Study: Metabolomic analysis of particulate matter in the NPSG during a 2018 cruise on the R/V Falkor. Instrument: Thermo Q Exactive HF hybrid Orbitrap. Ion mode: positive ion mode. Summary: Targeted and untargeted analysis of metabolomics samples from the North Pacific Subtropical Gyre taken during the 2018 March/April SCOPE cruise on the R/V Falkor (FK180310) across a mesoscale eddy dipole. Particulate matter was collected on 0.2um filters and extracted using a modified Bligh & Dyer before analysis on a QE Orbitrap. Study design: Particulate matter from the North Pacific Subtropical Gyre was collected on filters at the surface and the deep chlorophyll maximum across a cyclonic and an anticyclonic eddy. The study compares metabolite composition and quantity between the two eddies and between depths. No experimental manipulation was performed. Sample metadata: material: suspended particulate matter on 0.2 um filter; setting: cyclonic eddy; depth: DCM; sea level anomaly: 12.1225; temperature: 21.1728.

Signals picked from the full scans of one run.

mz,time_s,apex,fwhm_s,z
822.992,792,1.3e6,23,1
95.044,792,6.5e5,74,-
133.028,793,2.0e7,32,-
465.926,793,1.0e7,31,1
363.016,793,5.6e6,28,-
276.965,793,5.1e6,48,1
593.004,793,4.1e6,25,1
580.920,793,3.8e6,31,1
350.932,793,3.0e6,38,1
707.998,793,2.8e6,24,1
230.995,793,2.6e6,30,-
292.942,793,1.7e6,46,-
366.910,793,1.4e6,35,1
810.908,793,1.4e6,29,1
481.904,793,1.2e6,32,-
294.975,793,1.1e6,39,1
250.018,793,1.1e6,30,-
494.869,793,9.9e5,38,1
135.024,793,9.7e5,32,-
596.898,793,8.1e5,31,-
365.011,793,7.8e5,24,-
420.901,793,7.4e5,52,-
367.959,793,7.0e5,32,1
696.915,793,6.7e5,30,-
407.936,793,6.4e5,32,-
293.991,793,5.2e5,39,1
221.008,794,1.9e6,62,1
697.911,794,1.6e6,29,-
368.943,794,8.9e5,31,1
94.546,794,5.2e5,34,-
448.899,794,4.7e5,31,1
142.939,797,8.6e5,8,-
482.966,797,4.7e5,4,-
179.010,797,3.9e5,4,-
87.092,797,3.8e5,4,-
262.034,800,4.3e5,59,1
227.128,800,4.1e5,320,-
212.095,803,1.3e6,277,-
202.997,804,5.6e6,66,-
260.001,808,2.0e6,65,-
292.014,808,5.2e5,72,-
250.988,809,1.6e7,77,-
244.024,809,1.1e7,65,1
265.004,809,1.6e6,72,-
144.982,810,3.3e6,616,1
203.998,810,7.0e5,66,1
142.939,811,4.4e6,5,-
137.983,811,3.5e6,4,-
252.977,811,2.0e6,4,-
224.979,811,1.7e6,4,-
396.914,811,1.5e6,4,1
470.882,811,1.4e6,4,1
87.092,811,1.2e6,4,-
322.947,811,1.1e6,4,-
367.971,811,8.1e5,4,-
482.966,811,6.2e5,4,-
111.092,811,5.6e5,4,-
64.017,811,5.4e5,4,-
235.951,811,5.0e5,4,-
597.959,811,4.7e5,4,-
281.920,811,4.6e5,4,-
179.010,811,4.5e5,4,-
585.876,811,4.1e5,4,-
223.977,811,3.9e5,79,-
204.995,815,8.5e5,66,-
218.975,816,1.1e6,66,1
268.014,819,1.1e6,104,-
142.939,825,2.2e6,4,-
87.092,825,5.5e5,4,-
355.934,828,5.3e5,285,-
338.342,835,7.8e5,349,-
123.081,836,1.6e6,496,-
284.004,836,4.4e5,50,-
61.040,838,6.5e5,376,-
296.046,840,7.8e5,254,-
169.086,840,6.9e5,512,-
312.041,840,5.4e5,151,-
142.939,843,5.8e6,5,-
87.092,843,3.3e6,4,-
118.087,843,3.0e6,386,1
122.007,843,1.8e6,4,1
224.979,843,1.8e6,4,1
111.092,843,8.1e5,4,-
137.983,843,8.0e5,4,-
64.017,843,6.4e5,4,-
101.071,843,5.6e5,4,-
113.108,843,4.0e5,59,-
111.092,852,5.5e5,4,-
87.092,852,5.2e5,4,-
182.032,867,7.5e5,364,-
128.954,869,6.9e6,6,-
111.092,869,5.5e5,4,-
223.945,869,5.0e5,4,-
126.103,869,3.8e5,6,-
62.061,895,3.8e6,364,-
128.954,900,1.4e7,5,-
122.007,900,2.6e6,4,1
120.973,900,1.8e6,4,-
64.017,900,1.2e6,4,-
163.033,900,7.6e5,4,-
87.092,900,7.0e5,4,-
137.984,900,5.0e5,4,-
223.945,900,4.3e5,4,-
128.954,908,5.5e6,4,-
122.007,908,2.5e6,4,1
120.973,908,1.4e6,5,-
64.017,908,6.5e5,4,-
87.092,908,5.7e5,4,-
163.033,908,5.5e5,4,-
137.984,908,4.7e5,4,-
225.021,912,5.1e5,312,-
128.954,929,1.2e6,5,-
82.014,932,1.1e6,148,-
139.018,954,5.0e6,343,-
180.045,954,9.3e5,344,-
199.042,954,6.2e5,305,-
123.041,960,2.5e7,346,1
124.041,960,3.2e6,347,-
313.000,961,4.1e5,313,-
214.090,975,5.3e5,583,-
183.029,983,7.1e5,313,-
181.031,997,2.5e6,314,-
197.009,1004,1.1e6,313,-
175.119,1004,4.7e5,42,-
74.097,1017,2.6e6,547,1
128.954,1018,4.0e6,5,-
62.982,1018,7.9e5,5,-
120.973,1018,4.9e5,4,-
114.092,1051,3.8e5,633,-
82.014,1080,1.2e6,194,-
155.982,1081,5.4e5,305,-
100.025,1114,1.1e6,282,-
141.051,1141,5.1e6,344,1
97.992,1141,3.0e6,340,-
166.046,1141,9.9e5,340,-
151.035,1145,8.4e5,320,-
122.007,1162,4.1e6,33,1
137.984,1162,8.8e5,28,-
96.958,1162,5.8e5,29,-
219.989,1162,4.4e5,19,1
244.935,1165,4.4e5,19,1
163.033,1166,8.4e5,39,1
203.956,1167,7.3e5,41,-
121.973,1167,5.5e5,36,-
284.927,1167,5.0e5,24,1
136.950,1167,4.8e5,34,-
122.970,1169,7.1e5,38,-
272.970,1169,5.5e5,61,-
120.973,1170,4.3e6,39,-
162.929,1170,9.8e5,45,-
188.942,1171,1.2e6,57,-
187.945,1171,1.2e6,43,1
161.999,1171,7.1e5,35,-
186.944,1174,8.8e6,56,-
226.937,1174,5.7e6,68,-
202.922,1174,2.1e6,57,-
214.939,1174,4.0e5,40,-
62.061,1175,2.1e6,5,-
308.886,1175,9.7e5,78,-
294.906,1180,8.5e5,78,-
228.934,1180,8.1e5,69,-
227.937,1180,7.4e5,54,-
292.908,1181,6.3e6,78,-
268.893,1181,1.5e6,62,-
358.880,1184,4.1e6,87,1
252.916,1184,1.4e6,66,-
424.851,1184,7.4e5,47,-
292.876,1184,4.2e5,33,-
118.087,1186,1.5e6,12,-
62.061,1187,2.0e6,14,-
122.097,1187,1.6e6,88,-
293.909,1188,9.1e5,78,-
399.874,1188,4.2e5,58,-
372.894,1191,4.2e5,83,-
398.873,1191,2.3e6,88,-
374.857,1191,7.6e5,82,-
414.850,1192,4.2e5,71,-
530.815,1193,1.2e6,49,1
570.810,1195,1.2e6,88,1
332.901,1195,8.2e5,79,-
360.877,1195,6.3e5,57,-
74.097,1198,1.1e6,39,-
62.061,1204,1.9e6,13,-
94.546,1207,4.3e5,64,-
396.875,1209,9.5e5,41,-
440.840,1210,5.7e5,65,-
626.840,1210,5.6e5,49,-
268.902,1210,3.9e5,46,-
144.928,1211,1.2e7,60,-
184.920,1211,2.0e6,62,-
542.858,1211,1.1e6,56,-
418.857,1211,8.5e5,52,-
480.857,1211,8.3e5,57,-
312.892,1213,1.0e6,50,-
290.884,1214,4.5e6,56,-
60.045,1214,2.0e6,116,-
396.849,1214,2.0e6,57,-
228.910,1214,4.9e5,37,-
250.892,1215,5.0e6,60,-
356.856,1215,2.6e6,60,-
